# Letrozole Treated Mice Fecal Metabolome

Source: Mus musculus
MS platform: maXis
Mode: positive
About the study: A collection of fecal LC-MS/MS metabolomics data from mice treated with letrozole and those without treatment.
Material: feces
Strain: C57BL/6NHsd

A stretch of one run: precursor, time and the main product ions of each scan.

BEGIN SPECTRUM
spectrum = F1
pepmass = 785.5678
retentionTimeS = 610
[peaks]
753.501	116,
748.549	109,
695.457	88,
579.376	221,
465.350	86,
455.273	84,
447.297	105,
432.273	90,
407.297	130,
389.249	93,
385.243	83,
365.138	202,
349.259	106,
341.218	92,
291.216	220,
273.196	85,
244.163	88,
235.155	172,
233.174	692,
215.158	158,
206.138	89,
197.110	153,
191.127	116,
177.113	114,
176.136	157,
175.131	1000,
159.136	184,
157.119	368,
137.103	148,
133.082	349,
118.090	102,
117.088	752,
115.072	308,
101.094	91,
99.076	257,
87.040	140
END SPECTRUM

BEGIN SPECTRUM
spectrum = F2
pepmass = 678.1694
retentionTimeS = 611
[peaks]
367.141	24,
366.139	216,
365.135	1000,
338.109	130,
337.103	544,
291.217	27,
234.179	25,
233.173	42,
175.130	47,
157.120	28,
117.088	52,
115.073	43
END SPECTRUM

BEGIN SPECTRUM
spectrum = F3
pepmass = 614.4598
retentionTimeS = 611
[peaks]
614.451	99,
612.468	116,
593.387	244,
563.375	166,
550.366	85,
535.352	155,
505.336	351,
477.307	198,
447.295	434,
429.283	94,
428.324	89,
424.269	111,
419.266	198,
389.254	272,
380.249	102,
379.245	94,
361.216	86,
349.254	113,
337.099	167,
331.204	80,
303.175	101,
292.220	100,
291.213	352,
277.200	94,
263.185	150,
234.176	85,
233.172	1000,
215.151	145,
186.125	101,
175.130	680,
159.135	91,
157.121	212,
147.099	84,
137.108	121,
117.087	485,
115.072	216
END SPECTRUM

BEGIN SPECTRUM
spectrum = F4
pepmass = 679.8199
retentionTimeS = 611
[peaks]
367.137	27,
366.138	216,
365.135	1000,
338.108	87,
337.104	497,
233.172	33,
175.131	57,
157.119	29,
117.087	61,
115.071	24
END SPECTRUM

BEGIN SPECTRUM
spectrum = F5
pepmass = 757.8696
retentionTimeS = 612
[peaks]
757.869	158,
755.486	101,
739.469	103,
692.473	97,
682.446	113,
674.505	98,
607.404	109,
563.375	176,
547.352	131,
518.335	109,
496.834	99,
447.295	150,
445.235	345,
407.299	202,
365.137	144,
349.261	118,
338.102	98,
337.103	621,
291.215	240,
239.149	103,
234.177	175,
233.172	678,
221.136	162,
215.160	139,
215.136	98,
186.123	194,
176.136	135,
175.130	1000,
173.113	119,
165.094	101,
157.120	412,
133.080	109,
117.087	540,
115.072	430,
101.090	102,
99.076	220
END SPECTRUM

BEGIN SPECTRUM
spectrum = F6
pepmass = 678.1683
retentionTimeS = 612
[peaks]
367.143	27,
366.138	217,
365.135	1000,
338.108	94,
337.103	444,
291.215	28,
233.174	56,
177.109	22,
175.131	51,
157.120	21,
117.087	63,
115.072	26
END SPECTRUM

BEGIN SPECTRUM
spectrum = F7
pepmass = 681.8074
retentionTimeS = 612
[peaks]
367.141	59,
366.139	296,
365.135	1000,
339.105	28,
338.107	106,
337.104	511,
233.175	50,
186.122	21,
175.130	60,
157.119	47,
117.088	47,
115.072	26
END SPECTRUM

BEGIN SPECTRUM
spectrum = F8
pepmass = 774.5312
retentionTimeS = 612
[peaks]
774.531	572,
772.890	118,
767.514	197,
739.484	148,
681.441	133,
680.458	106,
679.469	122,
661.442	129,
653.408	111,
637.424	106,
595.377	119,
551.355	128,
493.297	112,
475.282	117,
445.277	123,
433.276	130,
419.267	222,
381.255	153,
355.235	123,
327.198	217,
309.218	112,
291.222	364,
283.176	225,
264.180	181,
244.172	182,
239.151	141,
233.172	614,
215.159	172,
206.137	170,
177.108	298,
175.130	985,
159.135	179,
157.118	397,
133.085	226,
117.087	1000,
115.072	363
END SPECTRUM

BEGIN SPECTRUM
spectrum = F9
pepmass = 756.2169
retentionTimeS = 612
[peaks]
739.477	78,
737.488	82,
709.479	96,
698.130	67,
669.422	71,
667.414	117,
665.454	71,
621.417	116,
593.395	78,
532.370	72,
505.341	82,
465.346	82,
445.238	153,
439.282	68,
417.270	71,
389.250	73,
365.131	99,
355.235	75,
338.108	137,
337.102	437,
291.216	429,
273.188	175,
249.171	87,
239.156	73,
234.174	159,
233.173	606,
186.119	88,
176.135	94,
175.131	1000,
157.120	160,
133.082	162,
118.090	66,
117.087	701,
115.070	235,
101.091	107,
99.074	148
END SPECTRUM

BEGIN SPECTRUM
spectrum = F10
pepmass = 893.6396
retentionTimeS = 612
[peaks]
893.649	1000,
890.660	186,
795.540	147,
674.502	148,
666.454	247,
621.425	182,
563.372	160,
549.361	262,
467.349	147,
451.328	286,
407.296	200,
389.256	180,
375.244	177,
360.250	162,
351.772	156,
331.229	170,
308.242	196,
291.212	344,
273.185	300,
266.177	298,
253.188	242,
244.164	233,
235.152	167,
233.173	720,
231.159	195,
217.137	144,
215.154	414,
208.133	165,
186.121	182,
177.115	187,
175.130	874,
158.124	300,
157.118	812,
117.086	401,
115.071	548,
99.075	366
END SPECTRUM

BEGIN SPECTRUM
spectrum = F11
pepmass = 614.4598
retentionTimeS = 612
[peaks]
607.400	241,
593.400	186,
588.428	139,
563.376	230,
561.366	229,
535.342	154,
505.332	455,
477.305	437,
472.349	127,
448.289	116,
447.291	434,
425.310	173,
419.261	490,
389.252	172,
369.224	120,
367.272	113,
361.220	324,
352.796	119,
337.099	161,
331.205	283,
303.177	111,
291.209	288,
273.183	195,
244.163	167,
234.174	175,
233.171	701,
223.152	150,
215.157	223,
215.140	259,
186.121	270,
175.131	931,
157.120	359,
133.086	182,
117.087	1000,
115.071	495,
108.082	166
END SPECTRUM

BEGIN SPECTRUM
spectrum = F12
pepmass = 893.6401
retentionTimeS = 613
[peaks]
893.640	1000,
891.655	234,
891.169	185,
890.662	421,
853.575	139,
781.531	132,
723.483	158,
666.451	140,
665.449	185,
563.393	132,
505.330	256,
483.345	216,
465.335	249,
433.285	139,
367.271	219,
349.255	171,
331.236	161,
307.216	133,
299.727	176,
293.225	194,
292.224	170,
291.213	394,
273.186	510,
244.159	448,
233.172	836,
215.145	214,
186.121	226,
179.114	280,
175.130	630,
173.113	172,
171.118	139,
159.134	179,
157.119	474,
117.088	717,
115.072	404,
99.074	268
END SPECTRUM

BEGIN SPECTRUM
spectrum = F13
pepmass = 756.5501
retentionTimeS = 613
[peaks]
753.501	103,
737.500	128,
690.500	88,
679.465	105,
505.336	115,
447.298	88,
445.228	245,
388.244	88,
349.257	163,
338.110	148,
337.100	288,
331.192	99,
325.219	106,
297.185	99,
291.208	134,
273.197	104,
249.169	136,
245.155	116,
244.163	203,
234.176	131,
233.171	743,
231.158	116,
214.135	94,
197.110	95,
186.120	119,
177.106	108,
176.131	93,
175.130	887,
166.121	122,
159.136	121,
157.118	357,
147.099	145,
133.082	129,
118.088	95,
117.087	1000,
115.073	245
END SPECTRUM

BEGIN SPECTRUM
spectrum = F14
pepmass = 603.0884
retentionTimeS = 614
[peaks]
563.381	364,
549.359	344,
505.336	798,
504.324	333,
491.313	248,
489.324	446,
487.318	252,
467.318	246,
460.306	601,
448.295	265,
447.291	764,
434.274	350,
433.278	411,
430.270	375,
429.284	271,
389.247	883,
387.229	260,
375.230	491,
371.242	239,
365.135	384,
338.108	273,
337.100	538,
311.179	235,
291.214	513,
244.163	295,
237.157	238,
233.173	1000,
208.134	286,
197.118	238,
186.120	390,
175.130	575,
157.119	399,
157.101	438,
118.090	336,
117.087	686,
115.071	619
END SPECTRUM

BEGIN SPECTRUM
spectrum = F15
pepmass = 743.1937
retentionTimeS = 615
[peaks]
741.568	157,
740.556	106,
739.487	113,
697.435	91,
679.466	99,
679.421	106,
668.459	127,
551.336	99,
513.361	98,
505.337	91,
502.358	97,
465.288	95,
463.290	122,
447.282	137,
421.235	120,
367.270	107,
366.233	107,
363.197	160,
337.102	117,
331.724	99,
291.214	240,
267.179	132,
239.145	119,
233.171	598,
192.161	92,
191.126	132,
186.121	161,
175.131	803,
159.135	94,
157.121	330,
135.101	96,
133.084	124,
117.087	1000,
115.072	331,
101.094	112,
99.075	101
END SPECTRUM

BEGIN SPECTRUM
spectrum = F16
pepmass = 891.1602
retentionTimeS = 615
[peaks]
891.162	382,
834.616	126,
737.499	111,
723.483	156,
679.467	133,
602.448	123,
465.340	124,
447.294	129,
433.278	130,
411.292	225,
390.249	131,
389.256	133,
349.263	135,
331.226	160,
324.718	119,
295.196	126,
291.218	289,
273.192	152,
262.203	113,
250.197	117,
235.161	110,
233.173	691,
215.156	241,
206.139	128,
204.146	134,
197.112	118,
192.156	113,
186.121	200,
175.130	1000,
173.116	145,
159.134	205,
157.119	559,
117.087	652,
115.071	254,
101.091	171,
99.077	231
END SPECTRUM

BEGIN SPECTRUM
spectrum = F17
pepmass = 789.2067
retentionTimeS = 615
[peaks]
789.198	267,
787.556	210,
787.217	143,
786.877	221,
785.880	129,
767.502	150,
738.511	150,
737.499	187,
709.477	155,
667.457	160,
622.384	137,
593.372	168,
585.365	152,
578.372	130,
563.375	203,
561.369	141,
505.333	194,
477.300	158,
445.232	315,
367.263	137,
337.104	166,
331.208	184,
291.220	143,
259.167	130,
244.166	230,
234.182	210,
233.171	821,
177.116	160,
176.134	185,
175.129	1000,
159.130	197,
157.117	274,
117.087	806,
115.071	308,
99.076	329,
87.036	165
END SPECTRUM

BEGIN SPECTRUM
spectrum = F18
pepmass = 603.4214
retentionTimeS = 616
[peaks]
564.380	227,
563.376	668,
547.341	259,
546.352	167,
505.335	792,
491.321	636,
489.315	301,
467.309	177,
447.291	1000,
445.278	181,
438.279	265,
433.275	305,
431.281	363,
389.248	689,
380.242	321,
376.246	205,
375.234	565,
373.235	269,
371.245	211,
365.126	340,
337.098	180,
317.185	250,
291.216	232,
266.175	199,
255.154	177,
233.171	629,
219.152	207,
206.137	255,
186.120	338,
185.113	212,
175.129	660,
161.111	254,
157.119	314,
117.086	751,
115.069	192,
87.035	208
END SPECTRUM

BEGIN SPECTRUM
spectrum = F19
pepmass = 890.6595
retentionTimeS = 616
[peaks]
890.665	706,
781.529	278,
737.503	298,
723.485	216,
679.462	299,
665.440	313,
563.376	287,
549.354	277,
523.390	239,
505.332	174,
476.339	198,
447.292	306,
425.311	222,
407.300	461,
389.250	302,
386.791	292,
349.252	254,
302.204	225,
291.213	900,
277.195	196,
262.188	185,
244.163	274,
237.158	230,
234.175	251,
233.172	914,
215.143	208,
208.135	201,
204.155	258,
186.120	185,
179.110	222,
175.128	1000,
159.134	269,
157.119	484,
117.086	723,
115.072	328,
101.091	213
END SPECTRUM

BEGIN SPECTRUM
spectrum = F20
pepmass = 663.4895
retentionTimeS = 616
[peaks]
637.411	137,
623.400	108,
621.422	205,
593.383	116,
563.371	293,
549.357	131,
521.331	122,
506.334	114,
505.328	179,
503.312	149,
502.359	107,
449.272	151,
447.287	287,
425.315	125,
410.252	111,
391.229	147,
389.242	137,
365.136	126,
339.232	132,
337.102	251,
313.197	167,
291.213	334,
273.184	191,
233.173	768,
219.155	106,
216.131	123,
215.161	126,
186.121	155,
175.130	743,
157.116	422,
147.097	144,
133.080	212,
118.088	125,
117.088	1000,
115.073	469,
99.076	163
END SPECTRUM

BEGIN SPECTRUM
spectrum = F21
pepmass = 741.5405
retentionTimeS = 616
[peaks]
741.538	98,
695.445	129,
662.475	117,
651.413	99,
621.380	101,
609.389	116,
593.376	101,
590.406	104,
538.316	105,
515.347	104,
505.329	127,
465.348	119,
463.285	114,
447.294	127,
419.267	99,
407.300	103,
380.240	126,
367.265	104,
349.258	136,
309.219	99,
291.215	292,
263.183	98,
239.147	113,
235.151	96,
234.175	399,
233.173	891,
226.948	108,
195.146	164,
186.121	128,
175.130	1000,
166.124	129,
157.119	531,
133.081	284,
117.087	756,
115.072	381,
99.076	161
END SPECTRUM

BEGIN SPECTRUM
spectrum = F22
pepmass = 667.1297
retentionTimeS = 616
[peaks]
652.432	173,
621.418	247,
579.370	154,
565.347	153,
563.373	256,
521.331	180,
507.303	172,
505.324	426,
491.319	157,
463.280	183,
449.275	406,
447.294	420,
391.230	272,
389.253	374,
365.134	194,
361.214	171,
353.215	159,
353.080	180,
349.259	277,
347.198	199,
337.105	285,
333.185	162,
291.216	248,
255.153	205,
233.172	791,
226.950	159,
177.108	226,
175.131	924,
173.111	157,
172.104	178,
161.115	189,
157.119	623,
133.084	242,
117.086	1000,
115.073	496,
99.075	248
END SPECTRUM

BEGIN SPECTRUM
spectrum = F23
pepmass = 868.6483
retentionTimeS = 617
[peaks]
868.660	266,
853.578	120,
795.552	213,
790.583	122,
732.545	159,
679.464	300,
621.420	216,
563.377	320,
560.902	154,
523.385	166,
505.329	191,
503.318	147,
447.288	246,
445.281	155,
407.302	165,
389.262	229,
357.769	172,
349.258	134,
331.203	230,
309.228	128,
302.199	116,
291.214	370,
273.180	254,
244.164	263,
234.173	128,
233.174	1000,
215.142	333,
206.133	129,
186.122	179,
175.130	694,
157.121	577,
118.088	180,
117.087	560,
108.081	142,
101.092	148,
99.076	317
END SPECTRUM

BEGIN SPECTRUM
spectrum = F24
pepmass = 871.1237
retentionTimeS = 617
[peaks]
871.122	691,
869.152	273,
868.648	476,
853.586	179,
795.536	188,
732.549	194,
679.461	373,
621.422	260,
563.379	537,
523.382	205,
505.337	302,
447.296	364,
389.248	304,
367.269	260,
360.250	179,
349.258	197,
331.225	363,
309.225	200,
302.205	214,
299.732	200,
291.216	551,
273.182	534,
244.165	402,
234.177	212,
233.172	1000,
215.144	459,
206.135	273,
204.149	216,
186.119	662,
175.130	943,
159.133	214,
157.120	541,
117.087	755,
115.073	266,
101.093	250,
99.077	236
END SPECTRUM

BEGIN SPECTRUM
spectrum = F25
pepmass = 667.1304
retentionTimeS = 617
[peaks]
665.450	225,
623.392	372,
621.407	522,
607.396	177,
565.349	323,
563.383	220,
549.361	260,
521.318	212,
505.334	319,
496.821	205,
449.273	192,
447.291	658,
433.274	232,
419.259	227,
391.229	214,
389.247	334,
291.214	261,
244.166	312,
233.170	818,
226.947	186,
215.157	409,
197.112	206,
195.115	210,
186.119	239,
177.112	240,
176.133	263,
175.130	956,
173.118	193,
157.119	744,
133.081	304,
117.088	1000,
115.072	442,
89.055	190
END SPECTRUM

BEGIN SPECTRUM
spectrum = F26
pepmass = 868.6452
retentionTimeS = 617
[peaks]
868.641	520,
853.589	223,
737.503	297,
732.550	194,
679.458	211,
621.417	286,
563.378	344,
505.339	202,
487.322	182,
483.349	229,
465.344	282,
447.289	198,
418.288	197,
407.297	245,
389.253	297,
349.259	159,
309.226	172,
302.206	346,
291.214	852,
273.186	462,
270.702	164,
244.164	417,
235.155	222,
234.176	164,
233.172	703,
215.159	259,
215.143	279,
204.154	197,
186.121	362,
175.129	1000,
157.118	397,
118.091	188,
117.088	585,
115.071	293,
101.091	175,
99.076	305
END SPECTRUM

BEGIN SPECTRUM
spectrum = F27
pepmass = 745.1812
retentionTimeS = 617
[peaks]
745.186	162,
743.177	155,
737.494	119,
709.462	142,
695.454	169,
681.435	141,
651.429	154,
621.401	117,
594.390	128,
593.380	144,
534.338	155,
507.307	134,
505.344	152,
477.306	148,
463.287	176,
446.285	182,
435.252	148,
387.234	123,
291.215	217,
249.169	131,
233.174	657,
231.149	132,
215.142	244,
197.109	117,
186.121	182,
177.110	301,
175.130	1000,
173.114	117,
158.118	140,
157.119	550,
147.096	161,
133.086	224,
117.087	721,
115.072	331,
99.076	306,
87.037	144
END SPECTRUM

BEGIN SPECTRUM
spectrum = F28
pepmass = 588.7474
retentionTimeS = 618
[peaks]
564.369	162,
563.371	304,
561.360	219,
554.870	168,
545.372	208,
525.349	232,
505.335	861,
505.292	160,
468.310	187,
467.306	187,
447.286	929,
445.280	231,
438.287	250,
409.761	198,
409.264	164,
389.254	531,
380.739	283,
380.252	243,
371.240	209,
351.222	174,
343.224	181,
337.099	321,
331.207	430,
313.195	190,
291.214	313,
255.154	181,
233.170	238,
226.950	219,
216.921	287,
197.109	184,
175.128	1000,
157.120	326,
157.099	184,
117.088	714,
115.073	290,
99.077	351
END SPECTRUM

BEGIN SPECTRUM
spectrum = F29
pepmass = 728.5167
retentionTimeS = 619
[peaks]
728.520	141,
726.493	147,
726.169	154,
725.822	232,
725.488	366,
695.462	167,
682.440	140,
681.431	165,
651.441	152,
574.901	167,
506.350	139,
405.244	167,
403.260	168,
380.277	170,
369.249	170,
365.135	200,
352.212	144,
349.257	181,
344.219	158,
337.105	208,
296.189	147,
291.215	397,
281.191	145,
233.172	1000,
226.942	178,
223.149	166,
216.135	150,
175.131	542,
159.134	168,
157.119	465,
133.083	206,
118.092	196,
117.087	527,
115.070	305,
101.089	157,
99.075	272
END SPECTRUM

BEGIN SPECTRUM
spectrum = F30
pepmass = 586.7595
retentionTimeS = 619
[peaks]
563.381	771,
554.373	203,
507.342	195,
506.339	221,
505.334	974,
503.314	299,
467.292	236,
466.300	167,
458.807	264,
449.312	182,
448.295	212,
447.286	555,
445.271	186,
438.283	223,
409.262	352,
389.248	727,
380.246	307,
372.239	172,
351.230	163,
337.099	321,
313.190	292,
291.215	254,
255.153	191,
247.826	343,
233.176	493,
226.948	226,
216.919	195,
215.145	377,
197.114	313,
176.136	280,
175.129	1000,
157.117	164,
118.089	193,
117.089	528,
99.076	325
END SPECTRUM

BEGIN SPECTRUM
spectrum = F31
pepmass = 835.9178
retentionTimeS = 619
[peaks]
835.923	422,
834.268	173,
833.929	180,
813.504	138,
720.527	108,
653.401	105,
541.397	113,
487.323	133,
485.366	124,
449.263	115,
417.245	115,
412.283	106,
407.306	179,
389.260	116,
385.244	111,
381.248	185,
371.232	104,
350.242	102,
349.258	180,
337.105	124,
327.201	105,
273.199	190,
234.178	133,
233.174	598,
215.162	205,
186.118	130,
176.140	153,
175.130	917,
166.124	143,
157.120	418,
118.092	290,
117.088	1000,
115.071	363,
101.092	283,
99.077	515,
89.054	270
END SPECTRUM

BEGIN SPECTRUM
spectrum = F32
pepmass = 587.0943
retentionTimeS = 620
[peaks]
564.380	218,
563.375	461,
562.367	118,
561.359	195,
506.337	204,
505.333	632,
496.831	120,
487.324	118,
467.305	113,
465.345	126,
448.298	159,
447.292	1000,
438.793	135,
438.286	209,
429.289	116,
409.762	208,
409.264	305,
390.252	222,
389.252	538,
387.233	150,
380.244	192,
337.106	174,
331.211	280,
329.196	162,
313.197	250,
292.219	131,
291.212	267,
273.180	222,
255.155	134,
233.176	466,
215.158	110,
186.122	131,
175.129	463,
157.118	251,
117.089	235,
115.073	112
END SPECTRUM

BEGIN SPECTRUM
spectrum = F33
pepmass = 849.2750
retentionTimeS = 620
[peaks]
846.601	81,
809.511	84,
739.507	91,
720.520	122,
621.425	93,
483.348	97,
475.287	81,
447.302	94,
407.297	86,
384.285	91,
371.230	112,
369.250	95,
363.712	81,
349.258	115,
341.213	123,
309.713	87,
291.211	182,
273.206	88,
253.153	81,
239.151	210,
234.170	117,
233.171	520,
226.955	83,
217.179	126,
216.165	97,
215.163	271,
176.137	112,
175.130	1000,
159.133	140,
158.125	118,
157.119	676,
133.083	253,
117.089	763,
115.072	121,
101.093	177,
87.040	86
END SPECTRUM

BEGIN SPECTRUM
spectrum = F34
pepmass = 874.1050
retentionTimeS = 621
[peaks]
874.103	1000,
872.131	310,
871.628	815,
871.126	559,
854.597	89,
853.584	112,
795.555	157,
738.512	74,
737.507	180,
680.456	92,
679.456	159,
621.426	224,
564.374	92,
563.380	250,
505.335	258,
448.294	88,
447.294	294,
389.255	201,
360.751	86,
360.250	91,
331.729	123,
331.230	201,
302.204	277,
291.214	99,
273.185	364,
264.179	144,
255.161	88,
244.164	234,
233.171	287,
215.143	305,
197.111	84,
186.121	481,
175.130	369,
157.119	208,
157.101	104,
117.087	197
END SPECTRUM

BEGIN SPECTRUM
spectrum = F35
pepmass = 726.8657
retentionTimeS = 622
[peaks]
697.437	91,
695.455	90,
681.448	91,
679.455	108,
667.423	92,
604.420	91,
563.373	113,
536.350	90,
479.313	86,
477.297	95,
468.303	82,
447.292	144,
435.801	91,
400.289	102,
389.264	103,
371.239	101,
309.225	82,
291.211	289,
273.191	87,
251.185	102,
249.169	108,
234.176	175,
233.172	620,
215.163	162,
195.148	83,
191.127	182,
186.121	122,
185.113	100,
176.136	99,
175.131	1000,
159.134	102,
158.122	88,
157.119	442,
133.082	271,
117.088	776,
115.073	313
END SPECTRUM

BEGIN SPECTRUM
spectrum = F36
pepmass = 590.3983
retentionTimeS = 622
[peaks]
590.396	1000,
588.554	148,
587.543	315,
564.383	94,
563.379	331,
553.362	89,
506.338	114,
505.331	487,
504.316	90,
496.821	133,
496.323	101,
488.332	123,
467.308	152,
448.298	131,
447.294	463,
445.274	108,
437.289	106,
409.770	94,
409.259	153,
389.255	307,
380.245	162,
371.242	95,
337.103	79,
331.214	148,
313.199	191,
292.219	93,
291.216	157,
255.159	92,
244.162	191,
233.173	205,
215.148	92,
186.120	128,
175.127	145,
157.099	155,
117.089	172,
99.074	79
END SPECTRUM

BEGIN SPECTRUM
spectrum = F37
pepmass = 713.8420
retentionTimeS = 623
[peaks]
709.464	161,
695.455	209,
647.466	124,
594.394	125,
593.396	200,
535.341	213,
523.393	189,
507.313	238,
505.341	152,
460.296	161,
447.284	160,
445.273	127,
391.232	161,
375.225	186,
367.130	133,
341.214	146,
337.104	190,
291.217	585,
279.179	120,
273.203	131,
251.188	127,
233.172	992,
231.157	194,
217.178	119,
186.122	160,
177.109	235,
175.130	1000,
172.104	194,
159.136	159,
157.117	588,
137.105	141,
133.083	351,
117.088	849,
115.071	854,
89.054	178,
87.038	161
END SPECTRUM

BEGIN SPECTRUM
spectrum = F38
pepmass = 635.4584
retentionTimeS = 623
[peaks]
621.410	204,
607.398	159,
605.405	148,
593.384	219,
570.868	145,
563.367	358,
535.347	185,
505.333	451,
497.325	146,
478.298	156,
477.302	226,
447.286	447,
438.284	239,
419.261	247,
389.249	352,
365.136	164,
361.217	199,
337.115	151,
291.214	311,
273.181	129,
263.184	168,
255.155	168,
234.178	156,
233.169	572,
226.951	217,
215.142	183,
205.138	144,
197.113	195,
177.113	131,
175.130	1000,
157.121	298,
144.074	144,
117.085	389,
115.070	258
END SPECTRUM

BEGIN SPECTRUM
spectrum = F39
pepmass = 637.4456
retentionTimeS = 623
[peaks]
635.677	229,
635.414	331,
623.406	204,
622.421	290,
621.414	311,
607.406	200,
593.385	490,
563.369	634,
535.351	468,
505.333	477,
477.306	695,
467.306	220,
453.301	201,
447.291	880,
433.277	287,
424.274	211,
419.260	362,
380.244	223,
375.229	204,
371.236	211,
361.217	414,
337.104	201,
331.209	269,
313.196	394,
291.216	508,
244.164	365,
233.174	711,
215.139	360,
175.129	1000,
172.100	248,
166.125	235,
159.135	216,
157.118	373,
117.088	786,
115.075	279,
99.077	220
END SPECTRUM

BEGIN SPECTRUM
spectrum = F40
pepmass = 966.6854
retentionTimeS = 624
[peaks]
966.687	1000,
964.702	333,
964.202	321,
963.700	393,
962.684	71,
956.180	82,
955.680	88,
598.434	94,
521.320	69,
505.331	86,
447.328	73,
447.289	97,
424.324	71,
389.289	102,
379.787	76,
367.266	77,
351.268	70,
337.100	71,
317.209	72,
291.214	153,
288.198	93,
281.194	102,
261.706	76,
249.166	87,
234.176	115,
233.173	399,
223.138	93,
219.156	86,
217.183	117,
191.125	84,
175.128	281,
157.115	206,
117.086	377,
115.074	79,
99.075	75,
87.040	73
END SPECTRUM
